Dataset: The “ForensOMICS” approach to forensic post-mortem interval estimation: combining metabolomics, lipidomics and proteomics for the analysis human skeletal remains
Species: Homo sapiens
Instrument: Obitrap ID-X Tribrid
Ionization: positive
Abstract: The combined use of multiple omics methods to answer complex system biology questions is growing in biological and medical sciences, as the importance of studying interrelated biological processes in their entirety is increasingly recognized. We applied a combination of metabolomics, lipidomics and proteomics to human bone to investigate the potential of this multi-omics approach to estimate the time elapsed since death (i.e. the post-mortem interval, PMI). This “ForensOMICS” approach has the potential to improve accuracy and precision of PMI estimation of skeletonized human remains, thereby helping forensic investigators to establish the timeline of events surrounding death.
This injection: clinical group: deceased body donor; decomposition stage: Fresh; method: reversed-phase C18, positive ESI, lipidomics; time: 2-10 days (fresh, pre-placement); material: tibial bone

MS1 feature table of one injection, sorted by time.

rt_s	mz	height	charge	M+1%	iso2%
407	482.3704	4.7e5	-	-	-
407	604.4976	4.7e5	1	63	-
407	702.5017	4.5e5	-	-	-
407	483.8798	4.5e5	-	-	-
407	887.6107	4.5e5	-	-	-
407	789.5440	4.5e5	-	-	-
407	432.2817	4.4e5	-	-	-
407	1041.9524	4.3e5	1	41	-
407	773.6193	4.3e5	-	-	-
407	822.5754	4.2e5	-	-	-
407	541.4519	4.1e5	-	-	-
407	610.5780	4.1e5	-	-	-
407	790.5497	4.0e5	-	-	-
407	554.4272	3.8e5	-	-	-
407	1053.7718	3.6e5	-	-	-
407	902.6298	3.5e5	-	-	-
407	554.5265	3.2e5	-	-	-
407	511.4410	3.1e5	-	-	-
407	646.9717	3.1e5	-	-	-
407	572.4646	3.1e5	-	-	-
407	657.5071	3.0e5	-	-	-
407	833.6404	2.9e5	-	-	-
407	541.4160	2.8e5	-	-	-
408	800.0605	8.1e5	2	75	-
408	559.4391	3.0e5	-	-	-
408	1168.8521	9.3e5	1	57	28
408	700.5726	9.2e5	1	43	17
408	1140.8213	5.2e5	1	62	-
408	722.5560	3.5e5	-	-	-
408	1126.8325	3.3e5	-	-	-
408	665.7991	3.1e5	3	84	-
409	416.3665	1.0e6	-	-	-
409	586.4400	1.5e6	1	45	-
409	607.0964	7.1e5	-	-	-
409	534.0538	6.1e5	-	-	-
409	660.9877	5.5e5	-	-	-
409	607.3926	4.9e5	1	34	-
409	877.6665	3.4e5	-	-	-
410	640.5889	1.3e6	1	37	-
410	749.0397	6.7e5	-	-	-
410	921.6922	3.9e5	-	-	-
410	629.5042	3.7e5	-	-	-
410	487.3622	3.4e5	-	-	-
410	624.4191	2.9e5	1	36	-
412	510.4378	9.3e5	-	-	-
413	548.3947	8.6e5	-	-	-
413	581.5627	3.8e5	1	57	-
413	622.1062	5.1e5	-	-	-
413	720.5554	4.0e5	1	50	-
413	1093.9828	3.8e5	1	80	-
413	924.6430	2.9e5	-	-	-
415	492.4559	2.9e5	-	-	-
416	466.4117	9.6e5	-	-	-
416	554.0605	4.7e5	-	-	-
416	534.3887	5.3e5	-	-	-
416	627.4378	3.6e5	-	-	-
416	804.6059	3.0e5	-	-	-
416	666.6048	2.8e5	1	53	-
416	910.1253	2.7e5	-	-	-
417	766.5762	1.7e6	1	44	18
417	640.5156	3.8e5	1	50	74
417	946.1547	3.6e5	-	-	-
417	739.5744	6.9e5	1	49	-
420	1026.3205	5.6e5	1	92	68
420	998.2899	7.8e5	1	80	85
421	792.5950	2.8e5	-	-	-
421	483.3776	8.3e5	-	-	-
421	680.8077	3.4e5	-	-	-
424	608.5259	4.9e5	1	32	-
424	624.5208	8.6e5	1	41	-
424	596.4896	6.8e5	1	40	-
424	580.4944	3.9e5	-	-	-
425	731.6076	1.0e6	1	60	13
425	827.6655	3.3e5	-	-	-
425	705.5910	6.8e5	-	-	-
425	743.6084	4.8e5	1	52	-
425	730.5740	3.1e5	1	35	-
425	656.5305	2.9e5	1	54	-
426	562.5203	7.5e5	1	47	-
426	544.5102	4.7e5	1	35	-
426	1052.7087	2.9e5	1	59	-
426	419.3172	4.6e5	-	-	-
426	817.6449	4.3e5	-	-	-
426	747.6023	4.0e5	-	-	-
426	964.7806	3.6e5	1	59	-
427	703.5770	1.1e6	1	34	-
427	768.5915	1.1e6	1	49	20
427	512.5050	1.0e6	1	34	-
427	611.4658	7.8e5	1	43	-
427	1168.8516	7.2e5	-	-	-
427	534.4871	7.2e5	-	-	-
427	584.5025	4.7e5	1	58	-
427	1140.8205	4.2e5	-	-	-
427	546.4875	2.9e5	-	-	-
428	369.3531	1.8e6	-	-	-
428	370.3565	7.6e5	-	-	-
428	606.5105	5.7e5	1	46	-
428	980.7755	2.8e5	1	42	-
430	794.6072	1.0e6	1	52	20
430	818.2807	3.1e5	1	75	47
430	523.3774	2.9e5	-	-	-
430	379.0153	4.8e5	-	-	-
431	706.5974	5.1e5	-	-	-
431	678.5682	3.7e5	-	-	-
431	888.1119	3.6e5	-	-	-
432	604.5305	2.8e5	-	-	-
432	576.4981	2.7e5	-	-	-
432	633.5078	3.2e5	-	-	-
433	656.5834	1.2e6	-	-	-
433	861.6702	1.1e6	1	48	-
433	654.5680	8.5e5	1	40	-
433	628.5521	7.1e5	1	49	-
433	556.5307	7.0e5	1	30	-
433	962.7657	4.7e5	-	-	-
433	578.5135	3.3e5	-	-	-
434	657.5871	4.5e5	1	36	-
436	563.7386	4.4e5	-	-	-
436	632.5259	3.7e5	-	-	-
436	594.9475	4.0e5	-	-	-
436	724.5285	3.5e5	-	-	-
436	660.5572	2.7e5	-	-	-
437	510.0345	3.3e5	-	-	-
439	554.5152	8.7e5	1	50	-
439	576.4972	4.1e5	1	29	-
440	536.5049	1.0e6	1	38	-
440	596.5258	3.5e5	-	-	-
441	654.5315	7.0e5	1	38	-
442	522.5985	7.9e5	-	-	-
442	452.3601	7.3e5	-	-	-
442	612.5208	6.9e5	1	47	-
442	624.5207	5.6e5	1	47	-
442	790.5576	5.2e5	-	-	-
444	538.5205	6.2e5	1	50	-
444	734.4919	5.7e5	1	52	-
444	523.6020	3.4e5	-	-	-
444	802.2847	2.8e5	1	52	61
445	666.1325	3.5e5	-	-	-
445	782.5683	5.8e5	1	51	30
446	821.5733	8.4e5	-	-	-
446	385.2818	5.7e5	2	38	-
446	774.2541	4.9e5	1	72	60
447	810.6019	8.6e5	1	61	-
447	815.5606	3.6e5	1	60	-
449	624.5208	5.1e5	-	-	-
451	695.1488	2.9e5	-	-	-
451	430.3818	1.2e6	-	-	-
453	602.5885	9.0e5	1	42	-
453	747.5684	7.1e5	1	29	-
453	964.7155	5.8e5	1	59	-
453	554.4638	5.3e5	1	32	-
453	946.1553	4.7e5	-	-	-
453	620.4385	4.1e5	-	-	-
453	642.5163	2.9e5	-	-	-
453	988.7820	2.9e5	-	-	-
453	906.6996	2.9e5	-	-	-
453	945.7584	2.8e5	-	-	-
454	814.5775	1.0e6	-	-	-
454	860.6676	9.2e5	-	-	-
454	510.4377	9.2e5	-	-	-
454	557.4462	9.1e5	1	50	14
454	672.5271	8.1e5	1	38	-
454	972.7866	7.9e5	1	51	-
454	946.7703	6.6e5	1	47	-
454	464.3750	6.4e5	-	-	-
454	949.7204	6.3e5	-	-	-
454	844.0864	5.9e5	-	-	-
454	778.5486	5.8e5	-	-	-
454	876.6626	5.8e5	1	52	-
454	832.6369	5.6e5	-	-	-
454	526.3960	5.6e5	-	-	-
454	974.8004	5.6e5	1	54	-
454	901.6262	5.5e5	-	-	-
454	1140.8198	4.5e5	-	-	-
454	632.5261	4.5e5	1	45	-
454	561.4505	4.3e5	1	43	-
454	576.4125	4.2e5	1	29	-
454	815.0790	4.2e5	-	-	-
454	483.8798	4.0e5	-	-	-
454	519.7124	3.9e5	-	-	-
454	717.5222	3.8e5	-	-	-
454	598.4534	3.3e5	-	-	-
454	660.5569	3.1e5	-	-	-
454	951.7267	2.8e5	-	-	-
454	835.6206	2.8e5	-	-	-
454	804.5683	2.7e5	-	-	-
455	621.7714	5.7e5	-	-	-
455	568.7361	4.4e5	-	-	-
455	950.6774	2.9e5	-	-	-
459	748.5815	2.7e5	1	49	-
460	587.4656	1.2e6	1	38	-
460	1072.3091	8.6e5	1	91	102
460	1101.3406	5.4e5	1	75	47
460	1100.3395	4.6e5	-	-	-
460	837.0914	3.7e5	-	-	-
460	392.3751	3.1e5	-	-	-
460	656.4561	2.9e5	-	-	-
460	511.4408	2.9e5	-	-	-
460	465.3786	3.0e5	-	-	-
460	547.4729	2.9e5	-	-	-
461	510.4015	4.0e5	-	-	-
461	480.3908	3.9e5	-	-	-
461	480.4272	3.5e5	-	-	-
461	572.9346	3.3e5	-	-	-
461	422.3493	4.0e5	-	-	-
462	638.6093	1.2e6	1	33	-
462	466.4116	1.1e6	-	-	-
462	408.3699	1.0e6	-	-	-
462	563.0697	9.9e5	-	-	-
462	902.1282	8.8e5	1	21	-
462	686.5720	6.6e5	1	44	32
462	993.7499	6.2e5	-	-	-
462	658.4758	5.7e5	-	-	-
462	1124.9779	5.1e5	1	90	41
462	583.5140	4.8e5	-	-	-
462	746.6270	4.7e5	-	-	-
462	524.4520	4.4e5	-	-	-
462	902.6295	3.7e5	-	-	-
462	956.7906	3.3e5	-	-	-
462	598.4902	3.2e5	-	-	-
462	862.6743	3.0e5	-	-	-
463	448.3389	3.6e5	2	64	-
463	453.3994	3.5e5	-	-	-
463	814.0760	1.8e6	-	-	-
463	582.5103	1.2e6	-	-	-
463	422.3856	1.2e6	-	-	-
463	658.5421	1.0e6	1	48	18
463	535.9032	9.7e5	-	-	-
463	502.4998	9.5e5	1	46	-
463	745.6233	9.3e5	-	-	-
463	734.5229	8.7e5	2	48	-
463	756.5359	7.3e5	-	-	-
463	624.4568	6.7e5	-	-	-
463	880.6160	6.4e5	-	-	-
463	858.6035	6.2e5	-	-	-
463	622.4729	5.6e5	-	-	-
463	519.3783	5.3e5	-	-	-
463	865.5974	5.2e5	-	-	-
463	964.7816	4.8e5	-	-	-
463	944.7554	4.8e5	-	-	-
463	924.1414	4.4e5	-	-	-
463	690.9977	4.3e5	-	-	-
463	554.4272	3.6e5	-	-	-
463	576.4764	3.6e5	1	51	-
463	966.7956	3.5e5	-	-	-
463	556.5308	3.2e5	-	-	-
463	535.0162	3.2e5	-	-	-
463	542.0586	3.1e5	-	-	-
463	409.3732	3.0e5	-	-	-
463	627.4380	2.9e5	-	-	-
463	976.8161	2.8e5	-	-	-
464	601.9425	1.7e6	-	-	-
464	626.6205	8.4e5	1	65	-
464	582.5580	7.0e5	-	-	-
464	611.6097	6.4e5	1	52	-
464	607.4304	6.4e5	-	-	-
464	492.3651	3.8e5	-	-	-
464	436.4010	3.3e5	-	-	-
464	970.7716	3.1e5	1	85	-
464	528.4386	3.0e5	-	-	-
464	596.5735	2.8e5	-	-	-
464	651.7918	3.8e5	-	-	-
465	610.1852	1.5e6	1	52	46
466	585.5845	3.6e5	-	-	-
466	668.6203	1.7e6	1	50	11
466	549.4525	1.1e6	1	33	-
467	755.6048	4.8e5	-	-	-
467	465.3953	4.5e5	-	-	-
467	1150.9938	8.8e5	1	72	30
467	573.4891	4.0e5	1	58	-
468	590.5153	6.7e5	-	-	-
468	651.1229	4.7e5	-	-	-
468	594.9480	3.4e5	-	-	-
468	949.7895	3.1e5	1	65	-
468	965.7850	3.0e5	-	-	-
468	476.3080	3.0e5	-	-	-
468	888.1123	2.8e5	-	-	-
468	637.5606	4.7e5	-	-	-
468	748.5839	4.1e5	1	58	-
469	829.6805	9.1e5	1	49	-
470	636.5574	1.0e6	-	-	-
470	822.0735	8.9e5	-	-	-
470	613.4812	8.8e5	-	-	-
470	803.6644	6.5e5	-	-	-
470	948.7847	5.0e5	-	-	-
470	990.7968	3.7e5	1	67	-
470	606.5103	2.9e5	-	-	-
470	779.0502	2.8e5	-	-	-
471	586.5181	1.2e6	1	39	-
471	794.6071	3.9e5	-	-	-
471	664.6248	3.4e5	-	-	-
471	812.6630	3.1e5	1	50	-
471	539.7191	2.9e5	-	-	-
471	892.2993	2.8e5	1	79	-
472	785.6538	4.2e5	-	-	-
472	518.4579	3.3e5	-	-	-
472	804.6687	2.8e5	-	-	-
472	744.5906	1.4e6	1	39	-
473	367.3374	3.0e5	-	-	-
474	443.3365	4.2e5	-	-	-
475	500.3806	3.1e5	-	-	-
475	815.3947	3.5e5	-	-	-
476	599.5042	3.0e5	-	-	-
476	593.4697	3.0e5	-	-	-
476	721.5082	1.1e6	-	-	-
476	601.4724	9.7e5	-	-	-
476	608.3938	8.4e5	-	-	-
476	469.3942	8.1e5	-	-	-
476	487.3621	6.9e5	1	47	-
476	759.5235	6.2e5	-	-	-
476	532.3865	5.3e5	-	-	-
476	575.4141	4.8e5	-	-	-
476	777.5770	4.3e5	-	-	-
476	779.5856	3.8e5	-	-	-
476	531.3879	3.7e5	-	-	-
476	473.3470	3.6e5	-	-	-
476	642.4804	3.2e5	-	-	-
476	702.4144	3.1e5	-	-	-
476	429.3200	3.0e5	-	-	-
477	731.4928	1.2e6	1	51	-
477	747.4074	1.0e6	1	50	-
477	747.6112	9.2e5	-	-	-
477	1194.8872	9.1e5	1	99	47
477	513.4204	8.8e5	-	-	-
477	607.3922	8.1e5	-	-	-
477	617.5150	5.1e5	-	-	-
477	936.7502	4.7e5	-	-	-
477	593.0897	4.4e5	-	-	-
477	1199.8419	4.4e5	-	-	-
477	759.6382	3.5e5	-	-	-
477	810.6506	3.4e5	-	-	-
477	753.4247	3.3e5	-	-	-
477	648.4298	3.3e5	-	-	-
477	637.1157	3.2e5	-	-	-
477	750.5232	9.2e5	1	59	46
477	651.1223	5.0e5	3	77	-
477	658.6696	4.9e5	-	-	-
477	675.5096	2.8e5	-	-	-
479	751.5553	1.3e6	1	47	15
479	771.6389	9.0e5	-	-	-
479	701.4112	8.2e5	-	-	-
479	598.0873	3.5e5	-	-	-
479	748.6137	3.3e5	-	-	-
479	848.5064	3.3e5	-	-	-
480	537.3961	6.1e5	1	36	-
481	946.1547	3.3e5	-	-	-
481	662.5735	8.9e5	-	-	-
481	552.5363	8.8e5	1	40	-
481	772.6168	7.4e5	-	-	-
481	639.4976	7.3e5	1	34	-
481	963.7697	5.5e5	1	88	-
481	583.0769	5.4e5	-	-	-
481	991.8016	4.7e5	-	-	-
481	709.5732	4.6e5	-	-	-
481	607.7653	4.3e5	3	63	-
481	622.4408	4.0e5	-	-	-
481	735.0248	3.3e5	-	-	-
481	937.7545	3.1e5	-	-	-
482	524.7102	3.3e5	-	-	-
483	562.5181	1.7e6	1	39	-
483	513.3883	1.1e6	-	-	-
483	548.7292	8.7e5	-	-	-
483	528.4081	5.3e5	-	-	-
483	921.7591	4.3e5	-	-	-
483	922.6696	3.8e5	-	-	-
483	773.6216	3.4e5	-	-	-
483	894.7392	3.3e5	-	-	-
483	409.3733	3.2e5	-	-	-
483	541.4156	3.1e5	-	-	-
483	761.5483	2.9e5	-	-	-
483	847.6899	2.8e5	-	-	-
484	537.5368	1.3e6	1	35	-
484	975.8065	8.1e5	-	-	-
484	990.7980	8.0e5	-	-	-
484	616.9611	4.3e5	-	-	-
484	739.0944	3.6e5	-	-	-
484	585.5944	2.8e5	-	-	-
485	582.5946	1.2e6	1	45	-
485	378.3595	9.3e5	-	-	-
485	703.5417	9.0e5	-	-	-
485	466.4117	8.6e5	-	-	-
485	962.7670	7.8e5	-	-	-
485	364.3434	5.0e5	-	-	-
485	868.6883	4.4e5	-	-	-
485	436.3648	3.9e5	-	-	-
485	480.3911	3.7e5	-	-	-
485	436.4011	3.0e5	-	-	-
485	630.4778	2.7e5	-	-	-
485	594.5105	1.3e6	1	43	-
485	549.4530	7.4e5	1	26	-
485	510.4378	6.6e5	1	43	-
485	640.5348	5.2e5	1	33	-
485	864.6933	3.2e5	1	75	-
485	658.5416	3.0e5	-	-	-
486	948.7858	1.2e6	1	58	-
486	920.7558	8.1e5	-	-	-
486	925.7124	4.5e5	1	60	-
486	848.2731	3.8e5	-	-	-
486	738.5924	3.6e5	1	58	-
486	684.5607	7.4e5	1	38	-
486	849.2733	3.5e5	1	81	-
